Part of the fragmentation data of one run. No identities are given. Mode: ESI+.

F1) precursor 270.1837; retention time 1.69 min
| m/z | rel. int. |
|---|---|
| 211.132 | 100 |
| 183.136 | 38 |
| 98.041 | 26 |
| 212.134 | 24 |
| 270.180 | 20 |
| 86.077 | 19 |
| 138.114 | 17 |
| 110.054 | 13 |
| 166.109 | 13 |
| 141.088 | 12 |
| 139.075 | 10 |
| 184.139 | 9 |
| 129.086 | 7 |
| 84.062 | 7 |
| 130.070 | 7 |
| 120.065 | 7 |
| 136.045 | 6 |
| 136.058 | 5 |
| 161.040 | 5 |
| 225.161 | 5 |
| 107.030 | 5 |
| 156.063 | 5 |

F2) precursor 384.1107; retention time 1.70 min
| m/z | rel. int. |
|---|---|
| 252.064 | 100 |
| 136.060 | 85 |
| 215.128 | 44 |
| 129.087 | 24 |
| 119.033 | 20 |
| 234.052 | 20 |
| 84.060 | 17 |
| 188.045 | 14 |
| 240.124 | 12 |
| 192.039 | 10 |
| 91.036 | 9 |
| 128.068 | 8 |
| 351.165 | 8 |
| 181.084 | 7 |
| 286.141 | 7 |
| 211.106 | 7 |
| 162.064 | 6 |
| 206.058 | 6 |
| 120.067 | 6 |
| 239.135 | 6 |
| 244.121 | 5 |
| 112.071 | 5 |

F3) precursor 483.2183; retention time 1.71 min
| m/z | rel. int. |
|---|---|
| 245.104 | 100 |
| 86.077 | 56 |
| 148.044 | 32 |
| 208.084 | 28 |
| 129.088 | 23 |
| 110.052 | 21 |
| 217.068 | 18 |
| 131.101 | 14 |
| 130.033 | 14 |
| 239.104 | 14 |
| 242.135 | 13 |
| 210.086 | 12 |
| 481.296 | 12 |
| 276.109 | 11 |
| 452.189 | 11 |
| 155.061 | 10 |
| 101.056 | 10 |
| 319.172 | 10 |
| 286.118 | 10 |
| 183.139 | 10 |
| 152.044 | 10 |
| 334.865 | 10 |

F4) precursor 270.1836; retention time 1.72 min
| m/z | rel. int. |
|---|---|
| 211.132 | 100 |
| 183.137 | 38 |
| 98.043 | 34 |
| 270.184 | 20 |
| 84.061 | 10 |
| 138.114 | 9 |
| 86.078 | 8 |
| 184.140 | 8 |
| 110.054 | 8 |
| 166.108 | 7 |
| 129.088 | 5 |
| 212.130 | 5 |
| 185.142 | 4 |
| 141.090 | 4 |
| 120.065 | 3 |
| 113.092 | 3 |
| 99.045 | 3 |
| 84.026 | 3 |
| 116.052 | 3 |
| 182.155 | 3 |
| 85.021 | 3 |
| 96.061 | 2 |

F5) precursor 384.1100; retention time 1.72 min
| m/z | rel. int. |
|---|---|
| 252.063 | 100 |
| 136.060 | 62 |
| 215.126 | 23 |
| 162.065 | 20 |
| 129.087 | 19 |
| 286.140 | 13 |
| 206.055 | 12 |
| 253.065 | 11 |
| 234.052 | 10 |
| 240.128 | 9 |
| 181.085 | 8 |
| 192.038 | 7 |
| 147.031 | 7 |
| 188.047 | 6 |
| 119.032 | 6 |
| 155.070 | 6 |
| 84.059 | 6 |
| 120.064 | 6 |
| 86.077 | 5 |
| 128.063 | 5 |
| 91.035 | 5 |
| 193.046 | 5 |

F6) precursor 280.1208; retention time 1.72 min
| m/z | rel. int. |
|---|---|
| 136.060 | 100 |
| 116.053 | 42 |
| 91.035 | 26 |
| 120.064 | 16 |
| 137.064 | 16 |
| 200.058 | 15 |
| 119.032 | 15 |
| 175.072 | 9 |
| 112.005 | 7 |
| 86.079 | 6 |
| 84.062 | 6 |
| 103.035 | 5 |
| 130.017 | 5 |
| 107.031 | 4 |
| 182.046 | 4 |
| 131.036 | 3 |
| 138.069 | 3 |
| 114.039 | 3 |
| 84.025 | 3 |
| 195.104 | 3 |
| 172.064 | 3 |
| 235.072 | 3 |

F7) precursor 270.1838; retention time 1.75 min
| m/z | rel. int. |
|---|---|
| 211.133 | 100 |
| 183.136 | 73 |
| 98.042 | 33 |
| 166.110 | 26 |
| 270.185 | 24 |
| 138.112 | 19 |
| 86.077 | 17 |
| 212.136 | 14 |
| 141.087 | 14 |
| 184.140 | 9 |
| 155.070 | 7 |
| 84.060 | 6 |
| 129.089 | 6 |
| 120.063 | 5 |
| 112.072 | 5 |
| 165.126 | 5 |
| 253.159 | 5 |
| 225.164 | 5 |
| 182.153 | 5 |
| 99.047 | 4 |
| 114.094 | 4 |
| 110.047 | 4 |

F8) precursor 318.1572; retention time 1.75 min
| m/z | rel. int. |
|---|---|
| 159.077 | 100 |
| 86.078 | 42 |
| 132.064 | 41 |
| 84.063 | 40 |
| 141.050 | 30 |
| 132.087 | 23 |
| 124.022 | 23 |
| 130.051 | 21 |
| 201.112 | 19 |
| 170.046 | 18 |
| 116.054 | 17 |
| 129.088 | 16 |
| 102.038 | 15 |
| 142.039 | 14 |
| 144.063 | 14 |
| 160.082 | 13 |
| 303.089 | 13 |
| 84.024 | 11 |
| 136.068 | 11 |
| 139.072 | 10 |
| 199.093 | 9 |
| 120.065 | 9 |

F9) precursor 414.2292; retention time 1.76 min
| m/z | rel. int. |
|---|---|
| 155.068 | 100 |
| 127.070 | 40 |
| 147.062 | 36 |
| 129.087 | 29 |
| 187.094 | 27 |
| 84.062 | 22 |
| 86.076 | 21 |
| 130.033 | 20 |
| 286.148 | 14 |
| 244.119 | 14 |
| 157.080 | 13 |
| 215.128 | 12 |
| 143.102 | 12 |
| 101.060 | 11 |
| 268.156 | 11 |
| 353.176 | 11 |
| 142.091 | 10 |
| 171.063 | 10 |
| 156.070 | 9 |
| 331.123 | 9 |
| 131.037 | 9 |
| 283.181 | 9 |

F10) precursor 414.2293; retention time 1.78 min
| m/z | rel. int. |
|---|---|
| 155.068 | 100 |
| 147.062 | 71 |
| 187.096 | 43 |
| 127.071 | 33 |
| 86.078 | 32 |
| 129.087 | 26 |
| 130.035 | 24 |
| 414.231 | 17 |
| 156.068 | 17 |
| 209.076 | 17 |
| 267.072 | 14 |
| 84.061 | 13 |
| 179.109 | 12 |
| 244.123 | 12 |
| 260.150 | 12 |
| 139.072 | 12 |
| 153.050 | 12 |
| 268.126 | 12 |
| 181.080 | 11 |
| 166.071 | 10 |
| 311.172 | 10 |
| 116.055 | 10 |

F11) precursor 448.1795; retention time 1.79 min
| m/z | rel. int. |
|---|---|
| 159.076 | 100 |
| 330.207 | 58 |
| 170.048 | 40 |
| 86.077 | 39 |
| 147.061 | 32 |
| 285.079 | 27 |
| 130.033 | 26 |
| 84.062 | 23 |
| 130.048 | 22 |
| 217.119 | 20 |
| 112.069 | 18 |
| 112.059 | 17 |
| 271.157 | 15 |
| 181.123 | 14 |
| 262.091 | 14 |
| 227.131 | 14 |
| 132.064 | 13 |
| 110.056 | 13 |
| 116.059 | 12 |
| 217.073 | 12 |
| 143.105 | 12 |
| 171.049 | 11 |

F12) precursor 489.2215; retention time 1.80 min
| m/z | rel. int. |
|---|---|
| 245.104 | 100 |
| 203.091 | 79 |
| 84.025 | 70 |
| 140.052 | 51 |
| 86.078 | 40 |
| 147.062 | 38 |
| 245.066 | 37 |
| 416.224 | 35 |
| 129.050 | 34 |
| 317.137 | 34 |
| 227.054 | 34 |
| 226.108 | 33 |
| 262.132 | 33 |
| 110.059 | 32 |
| 355.155 | 31 |
| 102.036 | 28 |
| 204.086 | 28 |
| 112.060 | 27 |
| 129.087 | 26 |
| 132.084 | 24 |
| 247.099 | 23 |
| 242.141 | 23 |

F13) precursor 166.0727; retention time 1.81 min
| m/z | rel. int. |
|---|---|
| 120.064 | 100 |
| 103.036 | 49 |
| 84.940 | 30 |
| 91.037 | 9 |
| 121.065 | 5 |
| 104.039 | 5 |
| 77.020 | 4 |
| 83.921 | 3 |
| 102.954 | 3 |
| 150.074 | 3 |
| 88.915 | 3 |
| 105.025 | 3 |
| 119.031 | 3 |
| 98.077 | 2 |
| 112.060 | 2 |
| 120.026 | 2 |

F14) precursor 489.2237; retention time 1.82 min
| m/z | rel. int. |
|---|---|
| 203.090 | 100 |
| 262.132 | 61 |
| 245.067 | 56 |
| 231.085 | 54 |
| 129.088 | 52 |
| 84.025 | 49 |
| 373.171 | 41 |
| 130.072 | 41 |
| 140.057 | 38 |
| 130.036 | 37 |
| 328.110 | 32 |
| 86.076 | 30 |
| 84.060 | 27 |
| 225.113 | 27 |
| 102.037 | 27 |
| 245.102 | 26 |
| 141.050 | 25 |
| 86.042 | 24 |
| 346.119 | 23 |
| 186.074 | 23 |
| 215.131 | 22 |
| 416.208 | 22 |

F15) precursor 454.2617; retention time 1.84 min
| m/z | rel. int. |
|---|---|
| 215.129 | 100 |
| 129.086 | 37 |
| 187.096 | 14 |
| 110.054 | 10 |
| 240.123 | 9 |
| 254.147 | 9 |
| 454.265 | 8 |
| 216.129 | 8 |
| 195.100 | 8 |
| 141.086 | 8 |
| 102.037 | 7 |
| 157.082 | 7 |
| 186.112 | 7 |
| 127.070 | 6 |
| 86.040 | 6 |
| 324.125 | 6 |
| 166.052 | 6 |
| 325.046 | 6 |
| 257.161 | 6 |
| 139.071 | 6 |
| 145.045 | 6 |
| 209.080 | 6 |

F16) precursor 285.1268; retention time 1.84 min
| m/z | rel. int. |
|---|---|
| 110.054 | 100 |
| 285.126 | 49 |
| 212.105 | 38 |
| 120.065 | 23 |
| 187.074 | 19 |
| 83.040 | 16 |
| 268.099 | 14 |
| 138.052 | 13 |
| 143.104 | 11 |
| 116.053 | 11 |
| 259.054 | 11 |
| 111.055 | 10 |
| 112.070 | 10 |
| 238.052 | 10 |
| 175.075 | 9 |
| 84.062 | 9 |
| 213.111 | 9 |
| 166.049 | 9 |
| 180.103 | 9 |
| 166.072 | 8 |
| 185.049 | 8 |
| 157.028 | 8 |

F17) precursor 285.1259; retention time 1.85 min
| m/z | rel. int. |
|---|---|
| 110.054 | 100 |
| 212.108 | 49 |
| 120.063 | 25 |
| 257.129 | 18 |
| 285.130 | 18 |
| 95.042 | 16 |
| 143.102 | 14 |
| 129.085 | 13 |
| 130.049 | 12 |
| 213.105 | 10 |
| 156.058 | 10 |
| 99.044 | 9 |
| 84.064 | 8 |
| 111.058 | 7 |
| 199.117 | 7 |
| 268.098 | 7 |
| 173.069 | 7 |
| 209.118 | 7 |
| 177.084 | 7 |
| 234.111 | 5 |
| 207.103 | 5 |
| 158.080 | 5 |

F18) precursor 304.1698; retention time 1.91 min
| m/z | rel. int. |
|---|---|
| 245.118 | 100 |
| 217.122 | 46 |
| 98.042 | 26 |
| 304.170 | 25 |
| 120.064 | 18 |
| 86.077 | 15 |
| 175.073 | 13 |
| 200.095 | 12 |
| 91.036 | 12 |
| 84.062 | 12 |
| 172.098 | 9 |
| 246.124 | 8 |
| 132.084 | 4 |
| 145.046 | 4 |
| 171.057 | 4 |
| 129.090 | 4 |
| 110.054 | 4 |
| 130.048 | 4 |
| 173.042 | 3 |
| 218.128 | 3 |
| 259.149 | 3 |
| 173.084 | 3 |

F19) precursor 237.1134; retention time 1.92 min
| m/z | rel. int. |
|---|---|
| 120.064 | 100 |
| 166.073 | 14 |
| 121.068 | 10 |
| 107.033 | 5 |
| 103.037 | 4 |
| 148.059 | 3 |
| 149.044 | 3 |
| 93.051 | 2 |
| 129.087 | 2 |
| 84.061 | 2 |

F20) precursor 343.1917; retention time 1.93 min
| m/z | rel. int. |
|---|---|
| 127.070 | 100 |
| 155.068 | 74 |
| 129.088 | 36 |
| 110.052 | 30 |
| 84.062 | 27 |
| 102.039 | 23 |
| 84.026 | 23 |
| 156.070 | 19 |
| 86.078 | 19 |
| 183.099 | 16 |
| 201.113 | 14 |
| 183.142 | 14 |
| 226.111 | 12 |
| 166.050 | 10 |
| 244.151 | 10 |
| 217.108 | 10 |
| 115.070 | 10 |
| 115.034 | 9 |
| 169.119 | 9 |
| 143.103 | 9 |
| 130.035 | 9 |
| 339.146 | 9 |

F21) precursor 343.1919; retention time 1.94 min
| m/z | rel. int. |
|---|---|
| 127.071 | 100 |
| 155.066 | 72 |
| 84.061 | 24 |
| 175.105 | 19 |
| 201.113 | 18 |
| 183.100 | 17 |
| 129.088 | 15 |
| 110.053 | 12 |
| 230.104 | 11 |
| 183.140 | 9 |
| 247.104 | 9 |
| 187.094 | 9 |
| 86.077 | 9 |
| 184.058 | 8 |
| 118.069 | 8 |
| 143.043 | 8 |
| 181.090 | 7 |
| 173.106 | 7 |
| 231.112 | 7 |
| 147.092 | 7 |
| 156.070 | 7 |
| 136.058 | 7 |

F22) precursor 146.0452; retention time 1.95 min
| m/z | rel. int. |
|---|---|
| 91.035 | 100 |
| 117.040 | 70 |
| 118.048 | 66 |
| 144.065 | 39 |
| 115.038 | 28 |
| 143.056 | 19 |
| 92.038 | 13 |
| 90.027 | 5 |
| 89.019 | 5 |
| 116.042 | 3 |
| 142.047 | 3 |
| 119.048 | 3 |
| 78.979 | 3 |
| 94.971 | 3 |
| 100.005 | 2 |
| 130.022 | 2 |
| 104.034 | 2 |
| 91.070 | 2 |
| 100.910 | 2 |

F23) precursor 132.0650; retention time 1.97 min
| m/z | rel. int. |
|---|---|
| 117.041 | 100 |
| 130.050 | 44 |
| 132.065 | 38 |
| 115.037 | 37 |
| 105.051 | 18 |
| 103.036 | 17 |
| 93.038 | 14 |
| 91.033 | 12 |
| 89.020 | 11 |
| 77.018 | 8 |
| 128.037 | 6 |
| 118.044 | 6 |
| 102.029 | 6 |
| 106.048 | 5 |
| 118.913 | 5 |
| 116.032 | 4 |
| 79.032 | 4 |
| 90.029 | 3 |
| 104.030 | 3 |
| 90.972 | 3 |
| 113.925 | 2 |
| 105.071 | 2 |

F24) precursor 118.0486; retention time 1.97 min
| m/z | rel. int. |
|---|---|
| 91.036 | 100 |
| 118.048 | 37 |
| 89.020 | 14 |
| 95.033 | 9 |
| 90.026 | 8 |
| 96.975 | 7 |
| 103.035 | 6 |
| 93.047 | 4 |
| 116.033 | 4 |
| 92.038 | 3 |
| 102.036 | 3 |

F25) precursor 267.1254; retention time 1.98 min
| m/z | rel. int. |
|---|---|
| 120.064 | 100 |
| 166.073 | 35 |
| 211.134 | 13 |
| 183.136 | 13 |
| 188.056 | 11 |
| 146.045 | 11 |
| 121.066 | 9 |
| 221.117 | 8 |
| 118.047 | 8 |
| 98.042 | 8 |
| 110.056 | 8 |
| 103.038 | 8 |
| 144.071 | 6 |
| 131.034 | 5 |
| 129.086 | 5 |
| 136.062 | 4 |
| 84.024 | 4 |
| 158.085 | 4 |
| 97.057 | 4 |
| 169.082 | 3 |
| 183.031 | 3 |
| 98.079 | 3 |

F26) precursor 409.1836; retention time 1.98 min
| m/z | rel. int. |
|---|---|
| 188.059 | 100 |
| 146.046 | 23 |
| 205.086 | 13 |
| 189.060 | 11 |
| 159.079 | 6 |
| 147.048 | 5 |
| 144.065 | 4 |
| 248.089 | 4 |
| 120.067 | 3 |
| 132.064 | 3 |
| 86.077 | 3 |
| 212.073 | 2 |
| 170.048 | 2 |
| 118.049 | 2 |
| 129.082 | 2 |

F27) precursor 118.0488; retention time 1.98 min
| m/z | rel. int. |
|---|---|
| 91.036 | 100 |
| 118.048 | 33 |
| 89.019 | 17 |
| 90.027 | 8 |
| 115.038 | 7 |
| 103.037 | 6 |
| 93.964 | 4 |
| 93.050 | 4 |
| 96.976 | 3 |
| 105.025 | 3 |
| 116.028 | 2 |
| 95.032 | 2 |
| 116.045 | 2 |
| 78.961 | 2 |
| 89.931 | 2 |

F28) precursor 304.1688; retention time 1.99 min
| m/z | rel. int. |
|---|---|
| 245.119 | 100 |
| 217.123 | 37 |
| 129.086 | 22 |
| 304.171 | 22 |
| 98.041 | 15 |
| 200.096 | 14 |
| 246.122 | 14 |
| 175.073 | 10 |
| 86.078 | 9 |
| 91.037 | 8 |
| 120.065 | 7 |
| 150.043 | 6 |
| 287.143 | 5 |
| 121.069 | 5 |
| 172.099 | 5 |
| 147.074 | 4 |
| 84.062 | 4 |
| 218.125 | 4 |
| 104.036 | 4 |
| 244.130 | 4 |
| 145.083 | 3 |
| 133.013 | 3 |

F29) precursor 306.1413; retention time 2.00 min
| m/z | rel. int. |
|---|---|
| 245.119 | 100 |
| 129.086 | 78 |
| 217.122 | 50 |
| 98.041 | 19 |
| 246.120 | 18 |
| 304.167 | 17 |
| 172.100 | 15 |
| 200.096 | 14 |
| 120.064 | 13 |
| 287.139 | 13 |
| 130.089 | 11 |
| 130.051 | 11 |
| 84.026 | 9 |
| 247.126 | 9 |
| 91.036 | 9 |
| 104.033 | 8 |
| 175.073 | 7 |
| 86.078 | 5 |
| 244.132 | 5 |
| 150.047 | 5 |
| 130.035 | 5 |
| 162.077 | 5 |

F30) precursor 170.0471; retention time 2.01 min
| m/z | rel. int. |
|---|---|
| 115.037 | 100 |
| 170.048 | 48 |
| 142.052 | 22 |
| 116.040 | 21 |
| 84.940 | 15 |
| 152.034 | 9 |
| 122.075 | 6 |
| 81.054 | 6 |
| 116.947 | 5 |
| 112.077 | 5 |
| 121.976 | 5 |
| 98.081 | 5 |
| 114.022 | 5 |
| 89.922 | 4 |
| 140.032 | 4 |
| 128.041 | 4 |
| 143.053 | 3 |
| 114.073 | 3 |
| 88.887 | 3 |

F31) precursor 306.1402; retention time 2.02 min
| m/z | rel. int. |
|---|---|
| 245.118 | 100 |
| 129.086 | 41 |
| 217.123 | 31 |
| 246.121 | 21 |
| 98.041 | 21 |
| 304.167 | 20 |
| 104.035 | 16 |
| 175.070 | 15 |
| 200.094 | 13 |
| 120.063 | 13 |
| 84.062 | 13 |
| 218.126 | 11 |
| 86.077 | 10 |
| 150.044 | 8 |
| 130.048 | 6 |
| 172.098 | 6 |
| 133.016 | 6 |
| 210.113 | 5 |
| 259.143 | 5 |
| 130.087 | 5 |
| 84.026 | 5 |
| 197.086 | 5 |

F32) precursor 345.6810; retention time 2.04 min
| m/z | rel. int. |
|---|---|
| 201.111 | 100 |
| 155.067 | 70 |
| 183.099 | 62 |
| 157.084 | 54 |
| 84.062 | 39 |
| 127.071 | 37 |
| 205.092 | 36 |
| 202.114 | 27 |
| 116.053 | 24 |
| 118.070 | 23 |
| 84.025 | 21 |
| 129.086 | 21 |
| 184.104 | 17 |
| 86.078 | 17 |
| 262.136 | 16 |
| 263.138 | 16 |
| 188.061 | 15 |
| 189.074 | 15 |
| 102.034 | 14 |
| 173.119 | 14 |
| 211.104 | 13 |
| 147.096 | 13 |

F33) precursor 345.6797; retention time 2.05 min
| m/z | rel. int. |
|---|---|
| 86.077 | 100 |
| 183.100 | 74 |
| 201.112 | 65 |
| 205.089 | 54 |
| 157.082 | 54 |
| 155.068 | 50 |
| 173.116 | 49 |
| 127.072 | 41 |
| 84.061 | 40 |
| 116.054 | 36 |
| 262.129 | 25 |
| 110.054 | 24 |
| 129.086 | 22 |
| 217.142 | 19 |
| 118.073 | 16 |
| 184.104 | 16 |
| 132.085 | 15 |
| 188.053 | 14 |
| 129.050 | 13 |
| 147.100 | 13 |
| 202.110 | 13 |
| 229.107 | 13 |

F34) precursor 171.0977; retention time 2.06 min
| m/z | rel. int. |
|---|---|
| 115.037 | 100 |
| 142.050 | 23 |
| 84.941 | 17 |
| 116.041 | 14 |
| 117.951 | 10 |
| 78.999 | 9 |
| 96.061 | 8 |
| 102.952 | 8 |
| 84.928 | 8 |
| 101.063 | 8 |
| 104.037 | 7 |
| 140.033 | 7 |
| 108.035 | 7 |
| 103.990 | 7 |
| 141.045 | 7 |
| 105.893 | 6 |
| 87.996 | 6 |
| 90.959 | 6 |
| 89.921 | 6 |
| 148.000 | 6 |
| 99.083 | 6 |
| 112.981 | 6 |

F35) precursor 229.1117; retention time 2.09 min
| m/z | rel. int. |
|---|---|
| 116.054 | 100 |
| 86.078 | 69 |
| 84.025 | 37 |
| 183.102 | 10 |
| 117.056 | 7 |
| 118.923 | 6 |
| 118.069 | 3 |
| 157.097 | 3 |
| 154.032 | 3 |
| 105.052 | 3 |
| 196.912 | 3 |
| 170.131 | 3 |
| 188.921 | 3 |
| 89.920 | 3 |
| 227.056 | 2 |
| 97.949 | 2 |
| 138.077 | 2 |
| 166.103 | 2 |
| 185.082 | 2 |
| 188.049 | 2 |
| 77.017 | 2 |
| 141.087 | 2 |

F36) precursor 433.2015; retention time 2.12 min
| m/z | rel. int. |
|---|---|
| 188.058 | 100 |
| 146.046 | 44 |
| 86.077 | 17 |
| 205.085 | 11 |
| 189.063 | 10 |
| 159.075 | 7 |
| 229.114 | 6 |
| 206.085 | 6 |
| 309.115 | 6 |
| 86.039 | 5 |
| 157.084 | 5 |
| 247.839 | 5 |
| 274.919 | 4 |
| 325.165 | 4 |
| 211.106 | 4 |
| 371.249 | 4 |
| 249.115 | 4 |
| 129.088 | 4 |
| 228.105 | 4 |
| 143.111 | 4 |
| 225.086 | 4 |
| 254.139 | 4 |

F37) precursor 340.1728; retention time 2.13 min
| m/z | rel. int. |
|---|---|
| 110.055 | 100 |
| 266.116 | 89 |
| 120.064 | 83 |
| 288.100 | 74 |
| 323.138 | 58 |
| 227.093 | 51 |
| 147.061 | 50 |
| 155.076 | 44 |
| 305.128 | 41 |
| 130.035 | 34 |
| 86.077 | 28 |
| 86.040 | 27 |
| 244.117 | 26 |
| 253.156 | 24 |
| 112.071 | 22 |
| 248.101 | 22 |
| 299.172 | 20 |
| 249.091 | 19 |
| 132.066 | 19 |
| 269.112 | 18 |
| 245.129 | 17 |
| 324.143 | 16 |

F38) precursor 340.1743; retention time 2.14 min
| m/z | rel. int. |
|---|---|
| 110.054 | 100 |
| 266.115 | 63 |
| 323.140 | 60 |
| 155.077 | 47 |
| 305.130 | 39 |
| 147.063 | 38 |
| 244.120 | 31 |
| 249.090 | 27 |
| 120.064 | 27 |
| 288.098 | 26 |
| 86.078 | 19 |
| 227.092 | 19 |
| 130.034 | 17 |
| 186.078 | 17 |
| 115.071 | 14 |
| 306.127 | 14 |
| 86.041 | 13 |
| 112.070 | 13 |
| 324.145 | 12 |
| 267.120 | 11 |
| 221.092 | 10 |
| 121.068 | 10 |

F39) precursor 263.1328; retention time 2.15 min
| m/z | rel. int. |
|---|---|
| 86.078 | 100 |
| 195.067 | 17 |
| 167.068 | 15 |
| 84.061 | 13 |
| 150.043 | 12 |
| 169.126 | 11 |
| 130.071 | 10 |
| 244.154 | 10 |
| 129.088 | 9 |
| 104.034 | 8 |
| 110.054 | 8 |
| 84.026 | 7 |
| 156.063 | 7 |
| 231.108 | 7 |
| 147.100 | 7 |
| 125.057 | 7 |
| 100.054 | 5 |
| 150.995 | 5 |
| 233.036 | 5 |
| 146.045 | 5 |
| 188.019 | 5 |
| 167.014 | 5 |

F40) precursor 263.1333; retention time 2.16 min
| m/z | rel. int. |
|---|---|
| 86.077 | 100 |
| 84.062 | 18 |
| 147.100 | 13 |
| 244.154 | 12 |
| 167.066 | 10 |
| 120.065 | 9 |
| 195.062 | 9 |
| 84.026 | 7 |
| 227.096 | 6 |
| 130.074 | 6 |
| 121.070 | 6 |
| 136.058 | 6 |
| 132.087 | 5 |
| 133.016 | 5 |
| 104.035 | 4 |
| 259.086 | 4 |
| 98.959 | 4 |
| 102.040 | 4 |
| 214.919 | 4 |
| 142.032 | 3 |
| 177.099 | 3 |
| 207.112 | 3 |

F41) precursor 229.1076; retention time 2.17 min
| m/z | rel. int. |
|---|---|
| 116.053 | 100 |
| 84.025 | 83 |
| 86.077 | 64 |
| 138.077 | 9 |
| 183.101 | 8 |
| 117.057 | 6 |
| 118.069 | 6 |
| 181.083 | 6 |
| 126.057 | 4 |
| 87.081 | 3 |
| 183.083 | 3 |
| 141.086 | 3 |
| 181.940 | 3 |
| 128.937 | 3 |
| 111.007 | 3 |
| 146.916 | 3 |
| 139.004 | 3 |
| 83.036 | 3 |
| 138.057 | 2 |
| 163.038 | 2 |
| 110.082 | 2 |
| 182.066 | 2 |

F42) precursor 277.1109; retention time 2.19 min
| m/z | rel. int. |
|---|---|
| 120.063 | 100 |
| 130.017 | 73 |
| 158.010 | 67 |
| 100.005 | 66 |
| 91.035 | 43 |
| 129.087 | 41 |
| 84.062 | 40 |
| 112.006 | 26 |
| 142.053 | 26 |
| 138.110 | 24 |
| 186.119 | 18 |
| 136.061 | 17 |
| 166.071 | 17 |
| 136.929 | 17 |
| 86.040 | 16 |
| 86.074 | 16 |
| 175.073 | 16 |
| 255.107 | 15 |
| 243.906 | 14 |
| 219.148 | 13 |
| 167.069 | 12 |
| 181.088 | 12 |

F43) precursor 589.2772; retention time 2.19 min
| m/z | rel. int. |
|---|---|
| 187.096 | 100 |
| 285.110 | 89 |
| 202.070 | 66 |
| 303.124 | 35 |
| 286.107 | 19 |
| 384.188 | 19 |
| 259.091 | 17 |
| 304.121 | 13 |
| 385.164 | 12 |
| 174.076 | 10 |
| 275.127 | 9 |
| 127.070 | 8 |
| 198.076 | 8 |
| 173.113 | 8 |
| 268.081 | 8 |
| 339.159 | 7 |
| 201.112 | 7 |
| 356.186 | 7 |
| 257.113 | 6 |
| 351.134 | 6 |
| 226.104 | 6 |
| 402.188 | 6 |

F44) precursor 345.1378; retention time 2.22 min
| m/z | rel. int. |
|---|---|
| 136.060 | 100 |
| 84.062 | 47 |
| 110.052 | 30 |
| 91.035 | 30 |
| 86.077 | 30 |
| 155.067 | 29 |
| 119.033 | 26 |
| 129.084 | 22 |
| 173.117 | 22 |
| 262.131 | 20 |
| 130.051 | 19 |
| 284.134 | 17 |
| 226.108 | 14 |
| 116.054 | 13 |
| 157.084 | 13 |
| 115.068 | 12 |
| 130.068 | 12 |
| 132.087 | 12 |
| 169.093 | 12 |
| 88.021 | 11 |
| 101.052 | 10 |
| 147.026 | 10 |

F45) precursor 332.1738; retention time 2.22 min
| m/z | rel. int. |
|---|---|
| 86.078 | 100 |
| 102.038 | 51 |
| 173.079 | 43 |
| 217.105 | 38 |
| 84.062 | 36 |
| 175.096 | 35 |
| 110.052 | 32 |
| 128.054 | 31 |
| 187.098 | 30 |
| 130.075 | 29 |
| 153.051 | 29 |
| 130.045 | 28 |
| 81.013 | 26 |
| 288.190 | 25 |
| 136.057 | 24 |
| 120.066 | 24 |
| 215.126 | 21 |
| 174.083 | 21 |
| 211.135 | 20 |
| 253.166 | 18 |
| 84.026 | 17 |
| 225.111 | 17 |

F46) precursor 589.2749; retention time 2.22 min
| m/z | rel. int. |
|---|---|
| 187.096 | 100 |
| 285.111 | 85 |
| 303.122 | 40 |
| 202.071 | 39 |
| 286.104 | 27 |
| 268.086 | 18 |
| 325.143 | 14 |
| 384.180 | 13 |
| 430.224 | 11 |
| 287.116 | 11 |
| 188.101 | 10 |
| 275.124 | 10 |
| 304.119 | 10 |
| 195.098 | 10 |
| 129.084 | 10 |
| 171.066 | 9 |
| 580.701 | 8 |
| 424.229 | 8 |
| 284.114 | 7 |
| 385.164 | 7 |
| 299.118 | 7 |
| 155.102 | 6 |

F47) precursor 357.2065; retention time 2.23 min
| m/z | rel. int. |
|---|---|
| 155.068 | 100 |
| 127.071 | 93 |
| 84.062 | 58 |
| 143.104 | 40 |
| 129.086 | 34 |
| 110.055 | 32 |
| 84.025 | 32 |
| 86.040 | 25 |
| 86.076 | 23 |
| 255.097 | 19 |
| 209.087 | 19 |
| 213.083 | 16 |
| 211.102 | 16 |
| 152.128 | 15 |
| 221.133 | 15 |
| 130.070 | 15 |
| 147.100 | 14 |
| 197.089 | 14 |
| 298.044 | 14 |
| 211.134 | 13 |
| 343.169 | 13 |
| 345.140 | 13 |

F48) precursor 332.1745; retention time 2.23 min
| m/z | rel. int. |
|---|---|
| 173.078 | 100 |
| 217.110 | 85 |
| 86.077 | 78 |
| 110.054 | 66 |
| 102.037 | 51 |
| 84.058 | 41 |
| 197.114 | 39 |
| 199.171 | 35 |
| 243.122 | 34 |
| 129.088 | 33 |
| 155.066 | 29 |
| 203.090 | 24 |
| 159.077 | 22 |
| 130.067 | 22 |
| 215.126 | 22 |
| 216.110 | 22 |
| 244.130 | 21 |
| 154.034 | 20 |
| 268.132 | 20 |
| 160.082 | 20 |
| 290.139 | 19 |
| 253.122 | 19 |

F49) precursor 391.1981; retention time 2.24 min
| m/z | rel. int. |
|---|---|
| 309.172 | 100 |
| 230.129 | 66 |
| 189.074 | 44 |
| 307.159 | 36 |
| 355.176 | 35 |
| 373.192 | 27 |
| 164.092 | 25 |
| 129.087 | 25 |
| 110.051 | 24 |
| 357.195 | 23 |
| 86.078 | 23 |
| 177.091 | 20 |
| 120.064 | 18 |
| 86.041 | 17 |
| 84.063 | 17 |
| 212.116 | 16 |
| 375.205 | 16 |
| 194.109 | 14 |
| 310.174 | 14 |
| 216.116 | 12 |
| 196.085 | 12 |
| 263.162 | 11 |

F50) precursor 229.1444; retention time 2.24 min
| m/z | rel. int. |
|---|---|
| 116.054 | 100 |
| 86.077 | 94 |
| 84.025 | 38 |
| 183.099 | 7 |
| 110.052 | 6 |
| 84.060 | 6 |
| 117.057 | 4 |
| 83.041 | 4 |
| 120.065 | 3 |
| 114.077 | 3 |
| 185.155 | 3 |
| 87.082 | 2 |

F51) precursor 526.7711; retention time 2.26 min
| m/z | rel. int. |
|---|---|
| 187.094 | 100 |
| 129.086 | 76 |
| 244.119 | 71 |
| 110.054 | 65 |
| 84.061 | 61 |
| 223.145 | 60 |
| 203.091 | 58 |
| 155.067 | 54 |
| 86.041 | 51 |
| 341.212 | 38 |
| 127.072 | 33 |
| 171.063 | 28 |
| 116.054 | 27 |
| 244.158 | 25 |
| 226.107 | 24 |
| 251.142 | 21 |
| 102.037 | 21 |
| 230.100 | 19 |
| 115.070 | 19 |
| 173.075 | 18 |
| 86.077 | 18 |
| 286.133 | 18 |

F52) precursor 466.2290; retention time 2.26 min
| m/z | rel. int. |
|---|---|
| 129.085 | 100 |
| 466.222 | 97 |
| 110.054 | 68 |
| 84.061 | 53 |
| 421.201 | 52 |
| 86.042 | 45 |
| 338.165 | 44 |
| 155.066 | 43 |
| 102.037 | 40 |
| 244.123 | 34 |
| 86.079 | 31 |
| 240.138 | 30 |
| 136.061 | 30 |
| 214.116 | 27 |
| 263.164 | 27 |
| 175.105 | 27 |
| 187.058 | 27 |
| 245.104 | 26 |
| 115.069 | 26 |
| 173.119 | 25 |
| 299.164 | 25 |
| 130.087 | 25 |

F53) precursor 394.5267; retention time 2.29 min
| m/z | rel. int. |
|---|---|
| 110.054 | 100 |
| 223.145 | 58 |
| 129.086 | 44 |
| 84.061 | 39 |
| 84.025 | 36 |
| 251.142 | 36 |
| 130.034 | 35 |
| 361.193 | 31 |
| 148.046 | 29 |
| 102.037 | 26 |
| 309.172 | 25 |
| 86.077 | 22 |
| 230.129 | 20 |
| 189.075 | 19 |
| 86.041 | 18 |
| 143.104 | 15 |
| 376.185 | 14 |
| 379.203 | 14 |
| 178.119 | 13 |
| 356.183 | 13 |
| 120.064 | 13 |
| 187.097 | 13 |

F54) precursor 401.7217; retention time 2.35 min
| m/z | rel. int. |
|---|---|
| 244.119 | 100 |
| 84.061 | 56 |
| 147.062 | 51 |
| 136.060 | 41 |
| 299.199 | 37 |
| 129.086 | 37 |
| 130.034 | 34 |
| 227.092 | 32 |
| 233.118 | 29 |
| 281.188 | 22 |
| 86.077 | 18 |
| 245.121 | 15 |
| 396.256 | 15 |
| 120.064 | 14 |
| 181.121 | 13 |
| 261.114 | 13 |
| 110.054 | 12 |
| 183.136 | 12 |
| 143.103 | 11 |
| 171.100 | 11 |
| 282.172 | 9 |
| 84.025 | 9 |

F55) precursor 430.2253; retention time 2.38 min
| m/z | rel. int. |
|---|---|
| 86.041 | 100 |
| 171.063 | 91 |
| 110.054 | 85 |
| 302.163 | 82 |
| 86.077 | 77 |
| 269.098 | 73 |
| 155.069 | 71 |
| 129.087 | 69 |
| 143.067 | 51 |
| 84.061 | 49 |
| 217.108 | 47 |
| 397.161 | 46 |
| 101.053 | 45 |
| 127.071 | 36 |
| 380.165 | 35 |
| 84.025 | 33 |
| 254.142 | 33 |
| 235.108 | 32 |
| 203.091 | 31 |
| 363.172 | 29 |
| 266.117 | 29 |
| 169.120 | 29 |

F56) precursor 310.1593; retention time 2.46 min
| m/z | rel. int. |
|---|---|
| 244.156 | 100 |
| 217.124 | 34 |
| 104.036 | 25 |
| 129.086 | 22 |
| 120.064 | 20 |
| 147.098 | 17 |
| 84.061 | 16 |
| 226.145 | 16 |
| 130.071 | 11 |
| 86.077 | 10 |
| 245.158 | 9 |
| 166.072 | 7 |
| 245.119 | 7 |
| 251.110 | 7 |
| 115.069 | 7 |
| 100.004 | 6 |
| 300.161 | 6 |
| 227.130 | 5 |
| 146.013 | 5 |
| 110.054 | 5 |
| 132.068 | 4 |
| 101.088 | 4 |

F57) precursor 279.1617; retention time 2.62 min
| m/z | rel. int. |
|---|---|
| 120.065 | 100 |
| 86.077 | 29 |
| 136.060 | 12 |
| 121.068 | 9 |
| 103.036 | 7 |
| 107.032 | 5 |
| 166.074 | 4 |
| 87.081 | 2 |

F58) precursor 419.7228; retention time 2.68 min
| m/z | rel. int. |
|---|---|
| 230.104 | 100 |
| 155.067 | 68 |
| 337.218 | 49 |
| 217.122 | 46 |
| 183.137 | 36 |
| 252.125 | 30 |
| 86.076 | 28 |
| 399.201 | 27 |
| 365.212 | 27 |
| 120.064 | 23 |
| 127.071 | 20 |
| 245.120 | 19 |
| 213.073 | 19 |
| 338.217 | 14 |
| 240.162 | 14 |
| 366.219 | 14 |
| 211.137 | 13 |
| 231.108 | 11 |
| 215.128 | 11 |
| 156.068 | 10 |
| 205.085 | 10 |
| 253.129 | 8 |

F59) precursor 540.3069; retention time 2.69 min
| m/z | rel. int. |
|---|---|
| 215.128 | 100 |
| 200.128 | 73 |
| 86.077 | 15 |
| 155.103 | 14 |
| 537.300 | 14 |
| 308.189 | 12 |
| 409.241 | 11 |
| 228.125 | 10 |
| 216.131 | 10 |
| 183.100 | 10 |
| 316.179 | 8 |
| 183.136 | 7 |
| 141.086 | 7 |
| 391.229 | 7 |
| 426.266 | 6 |
| 230.104 | 6 |
| 201.132 | 6 |
| 538.303 | 5 |
| 120.064 | 5 |
| 195.101 | 4 |
| 211.131 | 4 |
| 519.287 | 4 |

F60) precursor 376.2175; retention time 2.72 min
| m/z | rel. int. |
|---|---|
| 229.145 | 100 |
| 120.064 | 70 |
| 86.077 | 27 |
| 183.136 | 22 |
| 217.125 | 21 |
| 245.116 | 12 |
| 230.147 | 12 |
| 223.145 | 11 |
| 110.054 | 10 |
| 169.118 | 8 |
| 188.057 | 7 |
| 185.151 | 6 |
| 244.161 | 5 |
| 215.126 | 5 |
| 263.133 | 5 |
| 166.073 | 5 |
| 87.080 | 4 |
| 121.066 | 4 |
| 103.037 | 4 |
| 124.094 | 4 |
| 205.085 | 4 |
| 211.132 | 4 |

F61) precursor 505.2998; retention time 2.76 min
| m/z | rel. int. |
|---|---|
| 229.144 | 100 |
| 136.060 | 38 |
| 249.150 | 16 |
| 230.148 | 15 |
| 86.077 | 13 |
| 230.104 | 7 |
| 226.107 | 5 |
| 183.137 | 5 |
| 137.063 | 3 |
| 339.198 | 2 |
| 250.151 | 2 |
| 173.118 | 2 |
| 468.242 | 2 |
| 197.117 | 2 |

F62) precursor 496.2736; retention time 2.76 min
| m/z | rel. int. |
|---|---|
| 183.136 | 100 |
| 266.105 | 80 |
| 351.196 | 78 |
| 183.065 | 21 |
| 267.108 | 21 |
| 352.202 | 19 |
| 86.077 | 17 |
| 136.061 | 14 |
| 238.108 | 14 |
| 155.067 | 14 |
| 184.144 | 13 |
| 169.119 | 11 |
| 120.065 | 10 |
| 328.214 | 10 |
| 130.034 | 9 |
| 211.134 | 9 |
| 230.147 | 8 |
| 201.113 | 8 |
| 127.068 | 8 |
| 379.198 | 8 |
| 84.025 | 7 |
| 197.117 | 7 |

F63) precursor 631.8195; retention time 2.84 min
| m/z | rel. int. |
|---|---|
| 230.103 | 100 |
| 261.114 | 25 |
| 233.117 | 18 |
| 365.213 | 15 |
| 376.181 | 13 |
| 231.105 | 12 |
| 371.156 | 11 |
| 337.214 | 9 |
| 233.154 | 9 |
| 183.138 | 9 |
| 384.230 | 8 |
| 213.076 | 7 |
| 609.338 | 7 |
| 366.217 | 6 |
| 585.268 | 6 |
| 217.124 | 6 |
| 399.194 | 6 |
| 252.123 | 6 |
| 615.284 | 5 |
| 338.219 | 5 |
| 383.220 | 5 |
| 341.144 | 5 |

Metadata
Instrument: maXis
Sample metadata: method: polar C18 reverse phase, positive ESI, maXis Q-ToF; time: 72 h anaerobic incubation; medium: reinforced clostridial medium with bile salts; run type: medium control; extract: methanol; strain: Gardnerella vaginalis JCP8481B
Data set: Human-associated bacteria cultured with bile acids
